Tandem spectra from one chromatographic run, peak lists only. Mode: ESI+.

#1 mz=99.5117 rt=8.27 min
m/z:
89.001,97.007
Rel. Int.:
1.00,0.77

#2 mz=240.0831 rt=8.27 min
m/z:
172.096,158.081,113.131,87.039,156.090,201.229,133.978,223.092
Rel. Int.:
1.00,0.56,0.41,0.37,0.34,0.34,0.30,0.18

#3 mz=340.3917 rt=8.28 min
m/z:
340.393,251.015,301.160,162.909,298.104,177.163,322.143,213.137,97.101,230.115,338.209,220.138,107.086
Rel. Int.:
1.00,0.20,0.17,0.16,0.14,0.14,0.13,0.13,0.12,0.11,0.10,0.10,0.09

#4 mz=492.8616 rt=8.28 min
m/z:
214.153,118.113,123.086,185.138,149.097,292.777,343.328,355.235,449.383,465.115,115.117,333.280,252.886,80.947,191.175,341.283,441.358,452.165
Rel. Int.:
1.00,0.65,0.65,0.52,0.50,0.48,0.46,0.46,0.46,0.46,0.45,0.45,0.44,0.44,0.43,0.43,0.43,0.43

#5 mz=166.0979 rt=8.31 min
m/z:
166.095,124.086,124.105,148.101,125.075,106.066,142.976,147.997,150.016,151.099
Rel. Int.:
1.00,0.38,0.18,0.14,0.13,0.13,0.13,0.11,0.10,0.08

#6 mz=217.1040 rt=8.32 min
m/z:
217.104,122.102,191.134,158.079,150.979,87.042,135.927,80.944,176.111,148.985,191.153
Rel. Int.:
1.00,0.18,0.18,0.16,0.14,0.13,0.13,0.12,0.11,0.10,0.07

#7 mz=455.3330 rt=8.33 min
m/z:
455.331,221.000,453.248,182.137,318.840,381.328,133.004,452.486,240.081,288.723,95.084,413.271,173.072,241.195,251.128,359.760,239.931,185.885
Rel. Int.:
1.00,0.21,0.21,0.20,0.20,0.19,0.18,0.18,0.17,0.17,0.16,0.16,0.16,0.16,0.16,0.15,0.15,0.14

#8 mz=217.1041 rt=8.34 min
m/z:
217.106,158.082,179.086,95.089,86.060,151.948,133.931,151.067,172.082,174.957,87.026,144.103,174.986,117.962,190.096,159.074
Rel. Int.:
1.00,0.27,0.27,0.27,0.24,0.24,0.22,0.21,0.18,0.18,0.17,0.15,0.15,0.14,0.14,0.11

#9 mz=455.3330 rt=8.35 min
m/z:
455.331,173.077,135.113,189.116,408.210,453.334,274.836,299.179,172.093,338.834,267.178,388.211,173.130,377.422,96.922,395.222,452.787,80.945
Rel. Int.:
1.00,0.28,0.22,0.22,0.20,0.20,0.18,0.18,0.17,0.17,0.17,0.17,0.16,0.16,0.16,0.16,0.15,0.14

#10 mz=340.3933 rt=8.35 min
m/z:
340.393,254.095,213.140,240.232,337.902,228.225,322.018,162.906,138.905,226.104,323.296,196.079,239.084,338.384,338.234,231.138,246.937
Rel. Int.:
1.00,0.23,0.18,0.18,0.17,0.15,0.15,0.14,0.14,0.13,0.13,0.12,0.12,0.12,0.11,0.11,0.02

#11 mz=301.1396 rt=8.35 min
m/z:
301.138,163.150,162.070,285.275,214.864,283.167,89.057,238.891,276.255,299.258,258.253,243.147,189.155,284.811
Rel. Int.:
1.00,0.34,0.32,0.32,0.30,0.27,0.25,0.25,0.20,0.18,0.16,0.12,0.11,0.03

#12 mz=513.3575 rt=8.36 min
m/z:
390.887,298.228,282.154,497.014,494.257,166.091,284.161,339.237,511.364,123.036,511.315,205.043,397.258,398.266,185.014,419.224,115.106,255.116
Rel. Int.:
1.00,0.71,0.70,0.69,0.67,0.62,0.62,0.60,0.60,0.59,0.59,0.57,0.57,0.55,0.53,0.52,0.51,0.51

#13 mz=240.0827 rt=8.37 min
m/z:
172.095,133.082,183.109,163.079,173.093,182.124,158.078,95.084,180.066,180.908,88.114,156.991,227.205
Rel. Int.:
1.00,0.92,0.78,0.72,0.68,0.66,0.64,0.59,0.59,0.55,0.54,0.51,0.50

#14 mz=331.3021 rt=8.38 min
m/z:
331.303,149.058,158.083,295.282,97.057,211.188,329.251,261.188,202.005,131.089,217.079,265.141,127.097,329.181,248.169,316.254,316.159,75.025
Rel. Int.:
1.00,0.53,0.36,0.34,0.31,0.31,0.30,0.30,0.28,0.27,0.24,0.24,0.24,0.23,0.22,0.22,0.20,0.19

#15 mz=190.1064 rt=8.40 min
m/z:
130.084,114.154,148.103,148.033,173.937,172.975,121.955,144.110,131.086,147.082,172.093,165.965,87.044
Rel. Int.:
1.00,0.56,0.53,0.48,0.48,0.47,0.44,0.43,0.41,0.39,0.38,0.34,0.29

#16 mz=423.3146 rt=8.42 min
m/z:
423.314,359.206,377.230,361.196,339.749,397.219,282.117,397.272,380.048,154.994,384.220,400.226,199.027,126.965,342.926,398.247,317.146,191.021
Rel. Int.:
1.00,0.19,0.17,0.14,0.12,0.12,0.10,0.10,0.10,0.09,0.09,0.09,0.08,0.08,0.08,0.08,0.08,0.08

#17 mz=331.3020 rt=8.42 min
m/z:
179.182,149.058,329.183,123.044,181.191,313.293,161.019,97.050,329.311,99.059,216.154,113.089,121.065,180.077,272.173,313.052,329.241,256.111
Rel. Int.:
1.00,0.85,0.82,0.81,0.81,0.81,0.79,0.76,0.75,0.74,0.74,0.71,0.71,0.71,0.62,0.57,0.54,0.53

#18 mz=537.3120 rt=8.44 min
m/z:
537.307,520.517,535.429,504.112,403.285,97.945,332.229,265.167,283.280,299.293,239.149,264.262,153.129,238.022,252.905,360.216,270.202,250.870
Rel. Int.:
1.00,0.26,0.22,0.21,0.20,0.20,0.18,0.18,0.17,0.17,0.17,0.16,0.15,0.15,0.15,0.14,0.14,0.13

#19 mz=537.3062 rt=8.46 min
m/z:
537.313,176.056,250.061,498.819,480.237,521.520,442.060,223.062,158.079,236.228,182.024,245.225,462.235,327.201,317.950,534.345,173.077,264.276
Rel. Int.:
1.00,0.69,0.69,0.69,0.62,0.62,0.60,0.59,0.57,0.54,0.52,0.52,0.52,0.50,0.49,0.49,0.48,0.48

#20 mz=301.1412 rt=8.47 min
m/z:
107.969,119.046,202.101,141.095,248.135,216.104,162.901,284.186,255.024,275.255,283.176,82.956,174.096,261.902,299.183,213.111,241.800,241.856
Rel. Int.:
1.00,0.97,0.97,0.93,0.87,0.82,0.78,0.77,0.75,0.73,0.72,0.68,0.63,0.57,0.47,0.37,0.33,0.18

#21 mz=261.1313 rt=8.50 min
m/z:
261.129,135.115,186.108,219.072,148.087,169.089,237.140,186.127,256.888,254.060
Rel. Int.:
1.00,0.14,0.11,0.10,0.09,0.08,0.08,0.06,0.04,0.03

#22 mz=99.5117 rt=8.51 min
m/z:
98.005,88.006,97.008,87.103
Rel. Int.:
1.00,0.97,0.90,0.69

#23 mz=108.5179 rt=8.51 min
m/z:
92.049
Rel. Int.:
1.00

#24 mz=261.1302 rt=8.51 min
m/z:
261.128,129.047,127.072,166.083,179.176,218.131,82.945,216.119,153.090,116.973,165.159,259.107,245.119,179.086,220.177
Rel. Int.:
1.00,0.17,0.16,0.14,0.14,0.12,0.12,0.12,0.11,0.11,0.11,0.10,0.09,0.06,0.03

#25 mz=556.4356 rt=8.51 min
m/z:
556.437,334.266,99.057,196.132,308.223,335.276,105.070,272.205,554.365,524.056,553.160,541.667,485.028,147.118,554.878,329.246,95.086,107.086
Rel. Int.:
1.00,0.40,0.36,0.36,0.36,0.31,0.30,0.29,0.28,0.27,0.26,0.25,0.24,0.24,0.24,0.23,0.23,0.22

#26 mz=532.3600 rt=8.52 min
m/z:
529.872,246.160,116.072,268.190,395.740,176.114,125.130,254.102,329.257,303.074,350.191,172.095,217.099,291.082,320.180,144.079,349.232,255.141
Rel. Int.:
1.00,0.60,0.57,0.56,0.56,0.54,0.53,0.53,0.53,0.50,0.49,0.48,0.48,0.47,0.47,0.46,0.45,0.44

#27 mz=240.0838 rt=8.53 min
m/z:
172.097,158.079,240.085,137.968,199.131,128.103,173.090,110.107,89.057,196.221,222.158,196.963,83.088,165.165,187.009,116.889
Rel. Int.:
1.00,0.42,0.37,0.31,0.26,0.25,0.25,0.23,0.22,0.22,0.22,0.17,0.11,0.07,0.07,0.03

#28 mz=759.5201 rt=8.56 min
m/z:
759.520,157.105,684.856,460.297,757.834,493.670,665.501,179.092,184.890,450.320,496.328,587.366,756.479,389.238,430.262,699.331,528.110,506.329
Rel. Int.:
1.00,0.15,0.13,0.12,0.12,0.11,0.11,0.11,0.11,0.11,0.11,0.11,0.11,0.10,0.10,0.10,0.10,0.10

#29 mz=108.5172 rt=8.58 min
m/z:
99.509,108.517,100.509
Rel. Int.:
1.00,0.90,0.43

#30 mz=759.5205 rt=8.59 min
m/z:
759.524,284.868,757.303,432.272,390.462,525.841,577.529,161.150,186.135,496.327,757.707,389.116,322.189,739.244,99.078,262.107,333.974,184.892
Rel. Int.:
1.00,0.13,0.13,0.11,0.10,0.10,0.10,0.10,0.10,0.10,0.10,0.09,0.09,0.09,0.09,0.09,0.08,0.08

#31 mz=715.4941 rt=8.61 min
m/z:
715.498,413.269,496.338,117.091,713.484,467.302,641.945,101.101,158.962,286.858,173.119,196.132,492.010,713.713,108.087,327.222,97.063,373.900
Rel. Int.:
1.00,0.33,0.33,0.31,0.30,0.27,0.26,0.25,0.25,0.25,0.24,0.24,0.23,0.23,0.23,0.23,0.22,0.22

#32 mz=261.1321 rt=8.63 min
m/z:
261.129,125.035,109.099,220.127,186.121,130.086,214.978,193.837,217.117,173.009,204.158
Rel. Int.:
1.00,0.19,0.18,0.13,0.13,0.12,0.12,0.11,0.11,0.11,0.09

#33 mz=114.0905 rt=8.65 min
m/z:
114.091,113.070,114.395
Rel. Int.:
1.00,0.36,0.04

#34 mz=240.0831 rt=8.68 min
m/z:
240.083,172.096,158.081,171.108,85.100,121.068,87.044,173.101,216.967
Rel. Int.:
1.00,0.81,0.47,0.46,0.42,0.42,0.41,0.39,0.24

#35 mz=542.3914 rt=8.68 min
m/z:
185.135,115.110,445.334,301.208,214.152,173.156,310.241,229.012,485.365,524.388,206.137,233.172,273.203,175.134,153.043,291.214,532.931,272.191
Rel. Int.:
1.00,0.76,0.66,0.63,0.61,0.59,0.56,0.55,0.55,0.53,0.52,0.52,0.52,0.51,0.50,0.50,0.49,0.48

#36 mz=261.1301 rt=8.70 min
m/z:
261.129,249.150,123.071,116.973,161.044,177.973,80.947,186.110,237.893,87.022,205.082,240.911,203.086,237.991
Rel. Int.:
1.00,0.18,0.17,0.16,0.15,0.14,0.13,0.12,0.11,0.10,0.10,0.09,0.08,0.06

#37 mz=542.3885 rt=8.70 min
m/z:
231.202,115.113,173.155,117.091,195.156,243.174,187.153,274.249,303.181,81.030,203.174,269.725,115.070,174.159,330.224,431.937,185.135,301.940
Rel. Int.:
1.00,0.85,0.79,0.67,0.61,0.58,0.58,0.57,0.54,0.49,0.49,0.44,0.44,0.43,0.43,0.43,0.41,0.41

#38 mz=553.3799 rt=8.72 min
m/z:
553.380,214.155,81.033,137.112,353.240,272.201,213.114,185.130,114.053,166.945,243.169,292.226,246.119,289.243,536.977,284.808,427.306,322.939
Rel. Int.:
1.00,0.43,0.12,0.12,0.12,0.11,0.11,0.11,0.10,0.10,0.10,0.10,0.10,0.10,0.10,0.10,0.10,0.10

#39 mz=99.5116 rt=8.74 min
m/z:
97.010,77.057
Rel. Int.:
1.00,0.42

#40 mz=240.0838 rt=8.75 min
m/z:
172.096,240.081,158.081,203.069,127.086,225.154,225.038,172.041
Rel. Int.:
1.00,0.51,0.26,0.20,0.19,0.19,0.15,0.11

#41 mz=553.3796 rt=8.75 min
m/z:
253.259,335.130,173.153,509.868,185.133,243.176,233.172,161.130,438.023,551.407,551.791,335.276,284.288,211.038,214.151,327.136,485.409,226.947
Rel. Int.:
1.00,0.86,0.81,0.76,0.75,0.73,0.72,0.70,0.70,0.69,0.69,0.66,0.65,0.64,0.64,0.64,0.63,0.61

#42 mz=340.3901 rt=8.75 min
m/z:
340.395,311.145,294.982,167.179,237.170,215.030,93.065,318.872,338.103,221.006,173.041,213.145,211.110,315.216,270.130,301.139,338.337,150.121
Rel. Int.:
1.00,0.27,0.15,0.14,0.14,0.14,0.14,0.13,0.13,0.13,0.12,0.11,0.09,0.09,0.09,0.08,0.06,0.03

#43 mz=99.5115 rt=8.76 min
m/z:
97.010,79.997,80.938
Rel. Int.:
1.00,0.56,0.42

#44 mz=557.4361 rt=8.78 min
m/z:
557.437,120.042,261.133,161.130,539.440,176.153,275.208,180.077,99.077,279.213,299.083,437.387,147.118,273.210,537.378,240.257,343.085,522.469
Rel. Int.:
1.00,0.42,0.36,0.35,0.33,0.31,0.30,0.29,0.28,0.28,0.28,0.28,0.28,0.27,0.27,0.27,0.27,0.26

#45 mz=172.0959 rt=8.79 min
m/z:
87.042,87.059,114.095,157.063,92.118,128.049,148.985,143.069,86.057,162.034,153.939,154.999
Rel. Int.:
1.00,0.84,0.74,0.74,0.65,0.57,0.52,0.51,0.47,0.47,0.39,0.07

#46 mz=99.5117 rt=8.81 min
m/z:
89.006,97.010,88.006
Rel. Int.:
1.00,0.82,0.50

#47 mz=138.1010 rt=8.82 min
m/z:
93.067,138.100,111.091,97.073
Rel. Int.:
1.00,0.91,0.73,0.67

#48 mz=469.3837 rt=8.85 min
m/z:
469.380,172.093,383.202,461.278,254.102,164.152,301.056,160.910,162.904,400.929,161.024,89.062,233.997,284.805,329.174,142.015,204.934,271.121
Rel. Int.:
1.00,0.48,0.38,0.34,0.31,0.30,0.30,0.27,0.26,0.26,0.25,0.24,0.24,0.24,0.23,0.22,0.21,0.21

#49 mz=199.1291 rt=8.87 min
m/z:
199.130,148.976,138.905,153.979,177.960,171.103,173.109,157.929,165.154,80.945,187.020
Rel. Int.:
1.00,0.30,0.27,0.27,0.24,0.22,0.22,0.19,0.13,0.13,0.12

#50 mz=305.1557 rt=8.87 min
m/z:
305.158,276.711,80.947,262.162,90.977,130.958,212.096,212.815,303.154,285.268,169.050,260.879,266.149,148.937,269.872,207.123,283.903,265.167
Rel. Int.:
1.00,0.44,0.39,0.39,0.32,0.28,0.26,0.26,0.24,0.24,0.23,0.22,0.21,0.20,0.20,0.19,0.18,0.18

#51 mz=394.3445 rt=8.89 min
m/z:
394.345,367.188,87.042,90.975,263.100,349.186,96.081,197.977,203.027,377.311,186.998,243.057,189.089,247.765,372.199,319.334,368.195,172.103
Rel. Int.:
1.00,0.24,0.16,0.14,0.14,0.14,0.13,0.13,0.13,0.12,0.12,0.11,0.11,0.11,0.11,0.10,0.10,0.10

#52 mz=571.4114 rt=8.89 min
m/z:
175.131,173.153,243.191,231.195,496.416,115.112,214.159,195.804,238.946,319.238,101.096,364.940,139.109,243.171,448.297,261.207,539.500,528.100
Rel. Int.:
1.00,0.53,0.50,0.48,0.37,0.35,0.33,0.32,0.32,0.32,0.30,0.30,0.30,0.29,0.29,0.28,0.28,0.28

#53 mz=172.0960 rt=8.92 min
m/z:
172.094,129.079,84.082,153.936,118.968,163.048,87.041,126.967,135.930
Rel. Int.:
1.00,0.56,0.49,0.48,0.45,0.45,0.39,0.36,0.28

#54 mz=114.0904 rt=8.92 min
m/z:
114.091,107.066
Rel. Int.:
1.00,0.08

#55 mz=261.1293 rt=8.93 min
m/z:
261.131,123.113,172.101,234.898,186.113,80.947,194.139,214.093,162.093,142.953
Rel. Int.:
1.00,0.24,0.22,0.20,0.19,0.15,0.15,0.13,0.07,0.02

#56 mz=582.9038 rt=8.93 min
m/z:
582.904,173.153,115.110,232.201,136.092,580.444,213.134,215.143,244.164,485.349,445.310,301.219,117.089,580.798,161.027,167.045,90.977,97.097
Rel. Int.:
1.00,0.34,0.29,0.21,0.19,0.19,0.18,0.18,0.18,0.18,0.18,0.18,0.17,0.17,0.17,0.17,0.16,0.16

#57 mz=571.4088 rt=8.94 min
m/z:
173.153,117.087,231.197,224.174,371.740,427.304,186.135,152.122,228.168,249.936,568.389,528.485,142.165,371.234,569.380,141.169,165.009,177.112
Rel. Int.:
1.00,0.55,0.53,0.50,0.45,0.45,0.41,0.39,0.39,0.39,0.39,0.37,0.37,0.37,0.36,0.36,0.36,0.36

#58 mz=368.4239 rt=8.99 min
m/z:
368.425,80.949,129.054,166.927,132.988,184.889,162.975,206.891,231.096,254.096,241.078,330.235,215.033,282.134,270.160,285.060,308.930,351.207
Rel. Int.:
1.00,0.18,0.18,0.16,0.15,0.14,0.14,0.13,0.13,0.13,0.12,0.12,0.12,0.12,0.11,0.11,0.11,0.10

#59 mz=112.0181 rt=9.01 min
m/z:
89.003,97.009
Rel. Int.:
1.00,0.82

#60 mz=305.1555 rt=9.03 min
m/z:
305.159,113.065,91.055,216.891,248.135,298.135,184.891,262.897,286.283,238.081,247.140,282.164,233.903
Rel. Int.:
1.00,0.25,0.19,0.16,0.15,0.15,0.15,0.13,0.13,0.11,0.11,0.11,0.11

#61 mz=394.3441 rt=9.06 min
m/z:
394.347,205.028,323.136,174.986,172.095,167.068,354.235,136.115,322.250,331.185,351.036,160.991,367.206,90.975,185.008,167.036,184.983,349.187
Rel. Int.:
1.00,0.53,0.51,0.45,0.44,0.43,0.42,0.41,0.41,0.41,0.41,0.40,0.39,0.39,0.39,0.37,0.36,0.36

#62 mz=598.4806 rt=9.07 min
m/z:
598.483,115.110,117.091,185.135,350.267,107.082,137.134,334.268,193.151,214.154,260.239,159.130,198.985,429.278,81.033,175.125,228.814,243.172
Rel. Int.:
1.00,0.31,0.22,0.19,0.17,0.17,0.15,0.14,0.11,0.11,0.11,0.11,0.10,0.10,0.10,0.10,0.10,0.10

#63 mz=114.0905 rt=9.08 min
m/z:
114.091,97.061
Rel. Int.:
1.00,0.19

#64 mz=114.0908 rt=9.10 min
m/z:
114.092,96.079
Rel. Int.:
1.00,0.13

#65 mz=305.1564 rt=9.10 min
m/z:
305.153,214.107,279.243,202.124,258.039,80.947,169.001,261.853,220.891,212.238,234.904,90.975,138.898,303.192,219.031,288.149
Rel. Int.:
1.00,0.27,0.27,0.23,0.23,0.22,0.22,0.22,0.20,0.20,0.16,0.15,0.14,0.13,0.12,0.07

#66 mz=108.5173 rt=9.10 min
m/z:
91.925
Rel. Int.:
1.00

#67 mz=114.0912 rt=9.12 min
m/z:
114.091,113.082,113.959,114.072
Rel. Int.:
1.00,0.48,0.44,0.41

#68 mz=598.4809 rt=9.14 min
m/z:
598.481,214.153,115.110,596.385,173.154,203.177,233.177,175.132,221.184,116.115,203.157,89.061,445.314,350.268,301.215,380.272,182.057,272.695
Rel. Int.:
1.00,0.91,0.42,0.33,0.29,0.29,0.27,0.27,0.25,0.25,0.24,0.23,0.23,0.22,0.22,0.22,0.20,0.20

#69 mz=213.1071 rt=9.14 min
m/z:
213.107,195.125,197.105,176.027,183.091,198.122,199.102,168.054,130.084,170.810,197.125,186.102
Rel. Int.:
1.00,0.38,0.34,0.26,0.26,0.26,0.24,0.23,0.20,0.19,0.16,0.03

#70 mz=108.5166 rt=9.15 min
m/z:
93.059
Rel. Int.:
1.00

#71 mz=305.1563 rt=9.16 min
m/z:
305.157,80.945,218.084,289.213,298.915,303.140,190.020,176.967,258.902,237.887,223.894
Rel. Int.:
1.00,0.27,0.27,0.19,0.19,0.18,0.18,0.18,0.17,0.16,0.06

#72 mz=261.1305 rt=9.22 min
m/z:
261.132,107.967,163.000,186.110,220.115,232.119,200.128,204.070,208.217,212.960,245.136,189.111,201.099,215.109,204.144,203.120,86.068,258.845
Rel. Int.:
1.00,0.10,0.10,0.08,0.08,0.08,0.07,0.07,0.07,0.06,0.06,0.06,0.05,0.05,0.05,0.05,0.04,0.02

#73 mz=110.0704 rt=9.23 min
m/z:
110.071,100.011
Rel. Int.:
1.00,0.22

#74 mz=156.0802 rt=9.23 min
m/z:
156.080,133.974,111.940
Rel. Int.:
1.00,0.33,0.26

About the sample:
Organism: Homo sapiens
Instrument: maXis
Sample: time: week 0; clinical group: healthy; material: skin swab, Face; treatment: personal products before study; method: C18 positive ESI, maXis Q-TOF
Title: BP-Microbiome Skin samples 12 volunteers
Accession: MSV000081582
